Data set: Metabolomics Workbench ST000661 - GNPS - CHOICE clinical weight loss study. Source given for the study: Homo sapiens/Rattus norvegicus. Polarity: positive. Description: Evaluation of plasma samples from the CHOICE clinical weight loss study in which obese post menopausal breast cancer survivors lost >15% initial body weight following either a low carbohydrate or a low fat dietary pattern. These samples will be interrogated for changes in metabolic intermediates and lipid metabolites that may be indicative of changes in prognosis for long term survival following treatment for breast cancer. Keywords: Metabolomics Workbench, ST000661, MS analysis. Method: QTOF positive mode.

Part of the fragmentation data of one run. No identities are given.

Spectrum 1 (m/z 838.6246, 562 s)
mz,intensity
838.620,999
761.512,478
773.538,395
791.554,300
541.426,260
597.485,248
517.424,237
821.665,178
519.442,169
543.432,155
623.506,143
545.464,119
184.075,108
573.483,100

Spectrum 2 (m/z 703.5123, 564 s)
mz,intensity
703.518,999
184.075,114
185.130,97
265.255,71
423.273,62
347.261,61
421.263,56
509.294,49
369.225,42
109.109,40
317.210,39
403.237,33
359.265,31
339.229,30

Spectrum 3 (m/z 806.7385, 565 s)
mz,intensity
806.742,999
184.073,390
502.493,138
623.493,124
264.270,116
746.612,100
575.502,55
601.502,54
771.648,53
747.486,45
788.695,36
601.538,31
788.673,30
721.469,26

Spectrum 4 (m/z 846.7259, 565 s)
mz,intensity
846.732,999
786.678,133
744.624,132
587.497,100
828.719,67
184.072,49
473.341,48
589.497,45
474.327,43
829.708,38
601.506,38
804.677,37
535.476,31
590.486,29

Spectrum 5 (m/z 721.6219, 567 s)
mz,intensity
721.621,999
580.538,103
451.218,96
59.064,95
719.198,27
59.074,17
719.314,14
184.071,12

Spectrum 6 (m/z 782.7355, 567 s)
mz,intensity
184.073,999
782.738,700
502.496,147
264.269,139
723.492,135
599.501,82
780.068,46

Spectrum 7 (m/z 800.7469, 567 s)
mz,intensity
782.738,999
800.744,876
184.073,270
264.269,171
782.570,148
502.505,147
599.506,133
520.526,102
479.404,80
522.532,77
544.511,57
561.481,57
303.287,51
527.412,46

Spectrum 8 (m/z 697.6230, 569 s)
mz,intensity
697.622,999
59.065,94
582.541,86
59.074,47
615.487,19
203.173,13
679.621,12

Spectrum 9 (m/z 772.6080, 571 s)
mz,intensity
772.607,999
184.071,134
770.193,12

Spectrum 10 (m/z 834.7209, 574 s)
mz,intensity
575.502,999
834.717,596
603.536,68
817.689,50
547.471,47
549.488,42
577.523,41

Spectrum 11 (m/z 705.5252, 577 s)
mz,intensity
705.526,999
423.274,130
265.252,126
349.272,115
359.258,67
293.287,47
377.269,44
511.428,29
184.072,24
147.130,20
387.247,19
331.275,18
93.072,12
343.264,12

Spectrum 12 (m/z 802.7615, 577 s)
mz,intensity
802.760,999
784.757,902
522.523,290
601.517,225
502.496,195
264.268,185
184.073,124
520.512,100
547.472,73
540.538,67
503.404,57
505.432,48
587.510,47
284.298,41

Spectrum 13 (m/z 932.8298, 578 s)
mz,intensity
932.831,999
599.500,220
603.523,110
575.493,86
59.064,85
929.928,73
915.740,72
929.836,55
897.779,54
879.713,53
597.493,44
575.511,43
915.710,36
915.770,36

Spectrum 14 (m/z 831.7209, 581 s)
mz,intensity
831.714,999
184.073,42
59.064,41
576.501,32
813.787,32
795.652,20
648.521,19
575.503,17
724.326,17
795.691,16
814.668,14
532.480,14
648.494,13
829.144,12

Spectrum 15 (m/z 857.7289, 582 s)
mz,intensity
857.729,999
821.658,140
792.559,63
195.037,60
774.551,58
762.514,58
59.065,48
762.492,37
840.699,33
822.567,32
575.376,30
537.475,26
797.481,24
827.670,22

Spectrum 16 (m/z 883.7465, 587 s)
mz,intensity
883.743,999
571.473,207
573.484,163
597.488,148
59.066,67
599.498,57
851.708,49
866.772,43
689.591,38
601.521,28
823.536,25
868.711,23
575.492,21
589.504,19

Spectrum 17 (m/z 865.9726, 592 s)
mz,intensity
578.514,999
553.514,785
580.526,651
577.502,605
550.489,597
604.534,508
591.477,387
577.522,355
851.692,325
552.518,299
551.485,299
576.501,294
552.497,280
848.745,255

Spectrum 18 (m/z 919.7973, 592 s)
mz,intensity
574.490,999
598.490,785
573.487,643
902.729,624
597.487,400
648.505,343
622.489,331
624.504,275
600.502,186
621.486,132
623.500,125
647.503,118
599.499,86
311.258,83

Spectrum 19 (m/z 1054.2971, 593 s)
mz,intensity
1054.294,999
355.070,128
973.721,121
429.088,45
281.049,45
221.085,45
341.016,35
503.103,34
1037.263,28
415.041,19
577.115,17
295.105,16
577.127,15
207.033,14

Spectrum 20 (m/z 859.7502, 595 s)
mz,intensity
859.741,999
547.470,409
599.503,268
573.487,252
545.451,59
601.511,57
600.497,44
59.064,44
263.235,36
561.479,35
549.483,33
842.714,31
563.490,30
560.474,30

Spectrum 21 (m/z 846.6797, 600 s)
mz,intensity
549.483,999
551.493,992
550.490,951
829.714,855
573.480,783
575.494,710
548.474,684
574.488,567
547.467,510
601.511,485
572.473,484
603.522,335
600.508,291
602.520,284

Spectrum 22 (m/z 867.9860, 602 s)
mz,intensity
580.536,999
579.534,498
853.716,187
597.485,90
599.500,46
262.251,43
586.591,43

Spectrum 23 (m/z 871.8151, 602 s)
mz,intensity
576.505,999
574.490,934
854.730,847
598.490,808
575.501,612
573.486,569
600.505,481
597.486,422
599.502,233
572.474,180
836.719,142
261.222,105
602.520,97
571.470,95

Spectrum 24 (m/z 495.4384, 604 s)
mz,intensity
495.435,999
259.070,270
137.132,63
85.122,33
109.102,25

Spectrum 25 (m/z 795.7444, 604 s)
mz,intensity
522.460,999
550.490,800
496.444,750
578.521,505
495.439,487
521.455,469
549.485,346
524.475,328
577.518,203
523.470,176
552.507,79

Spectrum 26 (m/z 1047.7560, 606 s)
mz,intensity
1047.740,999
195.036,602
853.722,293
853.696,135
625.516,112
699.543,75
927.732,74
649.509,72
852.702,65
901.722,61
625.503,61
116.968,56
623.495,41
970.796,38

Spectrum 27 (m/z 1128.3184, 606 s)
mz,intensity
1128.313,999
355.071,139
429.087,127
503.100,56
341.016,38
281.050,26
503.113,22
221.084,19
651.160,19
415.042,18
281.070,17
1111.271,16
147.065,14
489.047,11

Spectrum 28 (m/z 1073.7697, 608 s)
mz,intensity
195.036,999
1073.767,879
977.749,170
879.731,118
116.969,61

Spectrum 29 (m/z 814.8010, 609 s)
mz,intensity
814.798,999
558.560,162
236.237,124
184.075,112
264.268,79
603.030,46
427.010,40
797.055,40
586.604,39
673.567,38
621.045,27
550.556,19
532.547,19
572.478,16

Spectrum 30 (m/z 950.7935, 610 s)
mz,intensity
950.805,999
601.516,152
933.781,114
653.539,90
652.538,67
651.529,61
625.520,61
603.523,58
602.523,47
600.508,38
650.518,38
623.503,36
649.520,36
575.501,33

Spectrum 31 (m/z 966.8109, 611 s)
mz,intensity
966.821,999
577.520,168
655.566,113
846.531,66
949.820,56
881.741,47
951.732,45
625.519,42
651.520,42
59.065,37
949.781,34
429.368,28
906.642,27
430.378,23

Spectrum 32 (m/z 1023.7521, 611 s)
mz,intensity
1023.759,999
195.037,777
972.821,118
877.718,112
625.517,94
675.531,91
134.979,88
116.969,75
600.512,66
651.526,55
627.528,54
676.539,42
673.501,42
649.528,41

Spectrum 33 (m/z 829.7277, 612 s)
mz,intensity
829.723,999
573.483,165
551.499,133
811.715,96
261.219,58
184.074,33
313.271,27
591.497,20
317.247,16
299.134,14
233.227,11
575.492,11
517.466,10
481.448,10

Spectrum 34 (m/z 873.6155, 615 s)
mz,intensity
576.506,999
600.506,894
575.502,596
856.744,498
578.521,482
599.503,464
574.490,372
577.518,292
602.521,215
573.487,214
601.516,96
838.734,79
261.221,47

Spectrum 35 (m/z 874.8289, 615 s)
mz,intensity
577.511,999
601.510,872
576.506,839
600.507,714
857.750,669
575.499,589
579.525,470
578.522,457
574.491,337
603.524,200
599.502,188
602.521,160
839.737,113
573.486,106

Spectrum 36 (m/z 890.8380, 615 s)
mz,intensity
890.825,999
577.510,651
575.497,416
872.843,411
576.503,382
601.508,347
600.501,290
578.521,230
603.526,222
579.523,201
574.490,183
573.493,82
586.587,74
608.595,66

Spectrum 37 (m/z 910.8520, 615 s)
mz,intensity
589.518,999
892.846,479
893.758,344
613.519,241
903.736,227
623.501,200
611.503,198
625.515,158
612.608,95
563.502,90
601.519,86
287.238,83
606.618,82
630.616,75

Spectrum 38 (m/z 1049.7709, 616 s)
mz,intensity
195.036,999
1049.770,888
927.732,84
903.741,73
904.748,69
905.750,64
116.969,61

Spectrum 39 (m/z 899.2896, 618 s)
mz,intensity
599.502,999
601.519,946
577.517,926
603.533,622
881.757,614
625.517,580
575.503,499
339.290,132
597.489,91
863.745,90
627.533,82
287.238,80
313.274,74
549.489,68

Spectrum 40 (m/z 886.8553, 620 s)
mz,intensity
589.518,999
599.502,527
587.502,405
601.516,348
869.756,326
591.532,112
868.847,69
613.517,67
563.501,49
575.502,46
627.533,40

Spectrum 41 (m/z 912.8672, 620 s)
mz,intensity
615.534,999
895.772,486
599.502,483
613.518,416
589.517,315
632.635,302
894.864,280
601.518,235
630.617,159
625.516,135
587.500,115
627.528,110
617.548,101
650.643,70

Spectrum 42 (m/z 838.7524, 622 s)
mz,intensity
565.507,999
539.496,976
538.491,806
579.523,749
578.514,601
773.531,435
564.504,428
563.505,399
537.490,322
577.535,237
567.524,207
761.530,192
564.529,165
550.489,157

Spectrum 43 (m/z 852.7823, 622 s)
mz,intensity
852.787,999
578.516,264
579.520,254
577.507,194
576.509,180
552.503,127
553.513,127
551.496,122
554.517,120
580.524,98
555.524,53
606.554,40
550.483,40
581.537,36

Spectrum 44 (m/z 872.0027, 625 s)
mz,intensity
857.749,999
601.516,614
614.614,389
262.253,287
263.257,243
265.272,243
545.488,228
589.618,223
600.505,210
588.602,193
615.627,182
263.273,178
575.491,176
857.787,161

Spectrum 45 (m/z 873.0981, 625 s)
mz,intensity
575.502,999
599.501,634
855.735,348
601.514,326
577.516,302
573.491,234
590.596,132
313.276,106
616.603,89
551.504,84
870.101,82
268.261,80
574.481,75
854.826,71

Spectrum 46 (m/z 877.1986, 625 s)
mz,intensity
577.510,999
603.524,926
602.521,710
579.524,687
576.505,670
578.521,642
575.499,289
601.515,270
859.762,182
605.537,58
604.535,52

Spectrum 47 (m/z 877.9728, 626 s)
mz,intensity
578.515,999
577.509,930
603.524,922
604.527,830
579.524,795
580.527,620
576.505,470
602.520,433
860.768,246
575.501,125
601.516,93
605.538,66
606.541,57

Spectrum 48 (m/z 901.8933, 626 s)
mz,intensity
602.519,999
601.516,731
604.534,693
603.532,555
884.774,467
600.504,197
628.536,158
599.501,112
578.520,91
866.765,83
627.532,74
898.942,58
576.505,57
577.516,55

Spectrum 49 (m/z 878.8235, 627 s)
mz,intensity
579.521,999
604.529,660
578.517,658
577.506,534
580.528,527
603.524,457
605.539,440
581.531,396
868.735,387
576.505,141
606.548,125
602.523,119
633.573,111
868.769,100

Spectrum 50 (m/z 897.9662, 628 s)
mz,intensity
616.629,999
617.635,763
265.273,697
264.268,659
615.626,612
266.279,366
599.499,302
576.508,208
600.503,191
895.009,168
263.254,133
894.987,128
614.607,123

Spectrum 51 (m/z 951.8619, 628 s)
mz,intensity
604.537,999
603.533,607
652.536,424
934.791,326
651.532,201
630.552,123
650.521,77
313.252,75
629.548,67
628.536,57
339.289,50
948.800,49

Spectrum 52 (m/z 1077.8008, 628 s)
mz,intensity
195.036,999
1077.802,888
604.538,175
603.533,149
652.536,120
116.969,75

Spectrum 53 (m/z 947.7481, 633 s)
mz,intensity
947.740,999
881.752,92
578.511,39
591.524,36
938.840,33
780.542,30
88.077,29
577.504,19
603.540,13
577.516,13
394.377,11

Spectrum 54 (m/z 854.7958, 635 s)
mz,intensity
854.802,999
554.515,316
581.534,299
580.527,295
579.526,275
553.507,225
578.519,200
552.505,98
555.513,90
852.085,81
551.508,74
577.518,50
525.477,40
184.075,28

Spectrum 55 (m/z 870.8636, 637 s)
mz,intensity
870.862,999
264.269,184
614.621,171
586.592,18
392.391,12
599.503,10
236.238,9

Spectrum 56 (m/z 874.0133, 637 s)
mz,intensity
856.747,999
600.506,976
576.505,920
575.502,706
264.270,690
265.274,676
616.634,538
870.749,454
603.527,429
602.518,407
601.512,343
577.517,336
599.499,335
617.628,313

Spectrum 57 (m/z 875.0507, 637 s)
mz,intensity
601.518,999
575.500,997
577.518,819
603.532,113
857.758,103
618.615,92
618.643,42
636.641,41

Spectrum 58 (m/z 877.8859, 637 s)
mz,intensity
578.521,999
604.538,811
577.518,678
603.534,473
576.506,146
580.537,127
575.503,76
579.533,71
860.777,66

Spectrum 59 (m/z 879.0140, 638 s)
mz,intensity
579.525,999
578.522,975
605.541,729
604.537,639
577.517,406
603.534,177
576.506,97
581.540,87
580.536,87
861.779,64

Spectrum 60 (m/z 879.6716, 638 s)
mz,intensity
579.524,999
578.521,710
605.540,636
580.527,594
606.545,372
604.540,349
577.516,263
581.539,103
603.537,87
576.507,81

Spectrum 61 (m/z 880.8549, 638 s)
mz,intensity
580.531,999
579.527,930
581.531,709
606.542,631
607.549,548
605.544,447
578.519,369
604.541,170
577.516,158
551.492,123
603.532,104
582.547,83
550.486,75
878.051,65

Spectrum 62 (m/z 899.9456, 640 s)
mz,intensity
896.770,999
602.525,148
882.775,129
600.498,99
599.503,83
592.542,78
578.519,76
264.267,71
626.541,66
578.542,65
615.613,59
577.522,57
614.618,50
603.534,50

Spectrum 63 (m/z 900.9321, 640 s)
mz,intensity
601.515,999
603.534,672
575.502,410
627.535,296
618.619,267
883.770,121
629.547,90
577.516,74
599.501,73
636.627,69
897.908,55
602.512,40

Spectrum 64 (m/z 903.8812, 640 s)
mz,intensity
604.536,999
603.533,592
602.522,535
606.552,486
601.518,290
605.549,258
886.792,154
630.552,118
578.521,92
577.518,53
900.948,47
629.549,46

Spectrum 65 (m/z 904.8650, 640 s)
mz,intensity
605.541,999
604.537,863
603.528,649
607.559,540
602.522,384
606.552,360
575.502,259
631.562,251
887.793,161
601.517,124
630.553,76
578.520,72
579.524,68
577.512,47

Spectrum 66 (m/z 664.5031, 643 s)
mz,intensity
629.531,999
496.281,634
369.357,391
551.323,382
552.330,287
646.548,207
495.273,181
195.038,170
135.118,95
287.251,69

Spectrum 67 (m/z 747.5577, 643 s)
mz,intensity
747.559,999
319.194,264
369.354,240
379.217,121
245.226,21
161.131,21
184.075,20
147.115,16
215.189,15
337.205,15
313.287,12
149.131,12
205.195,11

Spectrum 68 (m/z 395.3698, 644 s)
mz,intensity
201.044,999
395.366,853
140.991,107
98.942,97
195.035,95
200.964,88
297.258,72
159.118,61
135.118,48
233.230,42
232.991,42
219.055,41
215.178,41

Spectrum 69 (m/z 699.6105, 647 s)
mz,intensity
601.515,999
579.537,796
330.247,190
329.244,130
697.402,125
253.255,66
331.257,65
617.528,59

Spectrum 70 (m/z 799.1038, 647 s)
mz,intensity
411.047,999
217.018,596
605.070,272
799.100,92
587.050,91
781.086,59

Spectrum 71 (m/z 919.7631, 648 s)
mz,intensity
605.548,999
577.517,956
579.531,905
919.770,593
620.578,212
619.560,113
551.501,105
604.535,96
59.064,91
622.580,91
265.254,60
239.235,51
267.269,50
646.580,48

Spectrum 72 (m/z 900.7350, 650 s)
mz,intensity
601.516,999
883.769,710
603.533,687
900.722,469
599.498,96
627.536,92
577.525,71
549.488,62
237.087,59
579.536,47
600.533,43
605.539,42

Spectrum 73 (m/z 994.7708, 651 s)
mz,intensity
605.549,999
994.769,777
603.533,738
909.784,528
673.614,263
977.854,230
607.565,174
631.567,143
936.803,142
577.521,130
647.603,120
695.594,96
697.610,82
645.588,73

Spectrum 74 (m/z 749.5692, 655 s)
mz,intensity
749.574,999
369.349,365
321.209,154
381.228,142
673.616,90
673.588,85
219.212,48
147.121,32
339.232,24
203.177,19
184.074,18
369.374,17
161.131,17
135.122,15

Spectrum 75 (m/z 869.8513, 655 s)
mz,intensity
581.539,999
582.542,785
580.536,518
579.532,98

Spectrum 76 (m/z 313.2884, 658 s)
mz,intensity
313.285,999
91.057,644
149.025,523
205.086,211
231.208,168
119.082,161
201.170,131
59.062,106
203.182,105
257.229,103
121.100,101
189.166,101
159.119,93
149.039,90

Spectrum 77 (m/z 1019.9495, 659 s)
mz,intensity
1019.948,999
369.352,291
737.701,67
1002.857,50
651.606,21
619.557,20
645.586,17
961.811,14
243.214,14
605.554,13
577.514,13
674.614,12

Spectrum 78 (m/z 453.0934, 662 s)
mz,intensity
259.065,999
217.017,338
453.090,221

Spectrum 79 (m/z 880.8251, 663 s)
mz,intensity
880.826,999
579.536,482
607.562,290
593.551,69
551.506,38
624.504,33
578.521,27
877.990,26
580.532,26
635.593,24
623.494,23
523.474,21
602.523,21
600.502,21

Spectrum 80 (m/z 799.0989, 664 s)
mz,intensity
411.046,999
217.018,589
605.073,356
587.060,112
799.109,100
781.088,46

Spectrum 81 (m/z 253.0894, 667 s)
mz,intensity
195.036,999
116.969,889
59.064,461
253.090,93
134.979,68

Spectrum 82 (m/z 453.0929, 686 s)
mz,intensity
259.065,999
217.018,296
453.093,204

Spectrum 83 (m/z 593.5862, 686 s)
mz,intensity
593.584,999
195.039,78
116.972,23
85.103,21
71.087,18
399.237,13
57.084,11
591.712,10
57.042,8
576.618,5
575.440,5

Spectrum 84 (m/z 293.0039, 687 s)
mz,intensity
232.983,999
293.005,722
146.875,503
148.890,329
235.067,259
193.016,187
172.988,102
250.995,80
251.167,75
84.086,56
149.026,49
172.929,44
252.010,43

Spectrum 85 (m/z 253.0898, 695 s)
mz,intensity
195.036,999
116.969,824
59.065,461
253.089,94
134.979,69

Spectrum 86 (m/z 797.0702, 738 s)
mz,intensity
603.030,999
797.059,541
427.013,108

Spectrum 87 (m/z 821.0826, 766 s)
mz,intensity
609.046,999
433.028,939
803.069,847
393.036,828
626.996,739
239.000,596
627.056,594
821.078,334
217.019,114
450.978,81
584.948,41

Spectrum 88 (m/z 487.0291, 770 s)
mz,intensity
427.012,999
232.982,216
324.907,207
487.028,177
445.023,60
146.873,40

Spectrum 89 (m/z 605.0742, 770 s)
mz,intensity
217.018,999
411.046,834
605.069,126
587.052,64

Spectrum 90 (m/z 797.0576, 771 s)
mz,intensity
603.028,999
797.058,528
427.013,100

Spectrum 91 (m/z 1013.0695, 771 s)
mz,intensity
819.041,999
393.036,157
1013.067,136
603.022,47
